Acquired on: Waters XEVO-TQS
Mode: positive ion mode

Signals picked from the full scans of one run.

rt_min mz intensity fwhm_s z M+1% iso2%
8.68 757.355 3.3e7 32 - - -
8.68 760.491 3.1e7 59 - - -
8.68 326.433 3.0e7 53 - - -
8.72 714.982 3.0e7 9 - - -
8.72 714.854 2.9e7 10 - - -
8.74 535.885 3.0e7 26 - - -
8.81 686.819 2.8e7 8 - - -
8.85 694.500 3.1e7 19 - - -
8.85 536.077 2.9e7 15 - - -
8.89 834.290 2.9e7 24 - - -
8.95 709.221 4.0e7 9 - - -
8.97 331.555 2.8e7 13 - - -
9.02 535.949 2.8e7 17 - - -
9.06 734.184 2.8e7 13 - - -
9.08 327.330 3.0e7 47 - - -
9.08 760.555 2.9e7 18 - - -
9.10 834.290 2.9e7 18 - - -
9.10 757.355 2.8e7 8 - - -
9.14 240.458 3.2e7 16 - - -
9.14 536.141 2.9e7 17 - - -
9.14 536.013 2.9e7 27 - - -
9.14 714.982 2.8e7 9 - - -
9.14 535.821 2.6e7 9 - - -
9.19 714.918 2.7e7 11 - - -
9.21 535.949 2.9e7 38 - - -
9.21 714.854 2.8e7 9 - - -
9.27 239.946 3.0e7 26 - - -
9.27 686.883 3.0e7 14 - - -
9.27 686.627 2.8e7 24 - - -
9.29 734.184 3.1e7 22 - - -
9.31 536.013 2.7e7 7 - - -
9.35 834.354 2.8e7 8 - - -
9.35 714.918 2.7e7 14 - - -
9.44 535.885 2.7e7 8 - - -
9.48 535.757 2.8e7 14 - - -
9.52 686.755 2.7e7 13 - - -
9.56 536.013 3.0e7 19 - - -
9.63 686.755 3.0e7 9 - - -
9.67 760.491 3.1e7 46 - - -
9.75 709.221 3.3e7 26 - - -
9.78 714.790 2.7e7 9 - - -
9.80 686.627 2.7e7 14 - - -
